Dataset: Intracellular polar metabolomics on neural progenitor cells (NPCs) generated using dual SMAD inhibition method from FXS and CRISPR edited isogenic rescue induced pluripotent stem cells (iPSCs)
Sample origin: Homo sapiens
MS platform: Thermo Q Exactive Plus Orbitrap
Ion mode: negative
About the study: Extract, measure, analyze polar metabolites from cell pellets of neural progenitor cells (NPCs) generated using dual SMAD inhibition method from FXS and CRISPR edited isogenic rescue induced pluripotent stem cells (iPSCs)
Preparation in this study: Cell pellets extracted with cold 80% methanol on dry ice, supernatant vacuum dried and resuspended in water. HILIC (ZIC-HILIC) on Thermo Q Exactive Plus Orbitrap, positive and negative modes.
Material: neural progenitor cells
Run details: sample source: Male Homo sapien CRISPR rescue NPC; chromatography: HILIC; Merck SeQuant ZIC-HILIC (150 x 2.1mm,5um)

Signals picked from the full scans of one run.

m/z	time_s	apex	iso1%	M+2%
76.969	6	2.6e6	-	-
106.040	11	1.2e7	-	-
91.029	11	1.5e6	6	-
134.035	11	1.1e6	-	-
76.969	14	2.7e6	-	-
161.045	24	7.7e6	-	-
134.035	25	1.1e6	-	-
106.040	31	1.2e7	-	-
91.029	31	1.5e6	-	-
124.039	34	1.9e6	-	-
129.031	41	1.2e6	-	-
91.029	45	1.5e6	4	-
134.035	45	1.1e6	-	-
106.040	55	9.9e6	-	-
129.031	55	1.1e6	-	-
161.045	56	8.8e6	-	-
94.979	59	8.8e6	-	-
125.023	59	2.6e6	-	-
76.969	64	2.6e6	-	-
107.035	66	6.8e6	5	-
133.051	66	1.4e6	7	-
91.029	66	1.4e6	-	-
134.035	66	9.8e5	-	-
129.031	69	1.1e6	-	-
134.046	72	5.8e7	-	-
161.045	74	8.4e6	-	-
76.969	76	2.6e6	-	-
75.007	84	1.5e6	-	-
91.029	84	1.3e6	-	-
92.024	85	1.0e6	-	-
133.051	88	1.3e6	-	-
129.031	88	1.0e6	-	-
91.029	89	1.1e6	-	-
75.007	92	1.5e6	-	-
129.031	94	1.0e6	-	-
134.046	96	5.5e7	-	-
106.040	96	1.2e7	-	-
161.045	96	8.1e6	-	-
83.024	98	3.5e6	-	-
109.039	98	2.7e6	-	-
91.029	98	1.5e6	-	-
133.051	98	1.2e6	-	-
129.031	102	1.1e6	-	-
75.007	104	1.5e6	-	-
91.029	105	1.0e6	-	-
106.980	105	9.1e5	-	-
421.227	108	2.6e6	21	4
885.551	109	1.7e6	56	-
786.530	109	1.2e6	47	-
325.184	109	2.7e7	20	5
339.200	109	1.5e7	20	4
485.283	109	5.1e6	32	7
265.148	109	2.7e6	13	7
311.169	111	3.3e7	18	4
83.024	111	3.0e6	4	-
91.029	111	1.6e6	-	-
133.051	111	1.2e6	-	-
297.153	111	1.2e7	17	5
283.264	112	4.8e7	20	2
281.249	113	3.0e6	20	10
165.040	113	1.3e6	-	-
255.233	114	6.3e7	17	2
429.374	114	9.6e5	39	-
818.557	115	1.3e6	44	-
227.201	117	5.7e6	16	1
374.245	117	2.2e6	23	3
820.572	118	1.7e6	45	15
792.541	118	1.2e6	44	24
134.046	119	6.1e7	-	-
199.170	119	2.9e6	13	-
205.159	119	9.3e5	12	-
106.040	121	1.7e7	-	-
133.051	121	1.3e6	-	-
171.138	123	1.2e6	11	-
107.035	128	8.5e6	-	-
157.122	128	2.6e6	12	-
120.056	128	1.5e6	-	-
121.051	128	1.4e6	-	-
134.035	128	1.4e6	-	-
106.040	129	1.6e7	6	-
83.024	129	4.9e6	3	-
109.039	129	3.3e6	-	-
91.029	129	2.2e6	-	-
82.028	129	1.6e6	-	-
92.024	129	1.4e6	-	-
82.040	129	1.0e6	-	-
134.046	131	5.9e7	-	-
143.107	131	3.4e6	7	-
129.031	131	1.0e6	-	-
134.035	135	1.1e6	-	-
94.979	140	6.6e6	-	-
129.091	142	1.3e6	-	-
129.055	143	3.0e6	7	-
112.984	145	1.6e6	-	-
115.075	145	1.2e6	-	-
106.040	148	1.3e7	-	-
145.051	148	3.2e6	9	-
91.029	148	1.9e6	-	-
133.051	148	1.5e6	-	-
134.035	148	1.4e6	7	-
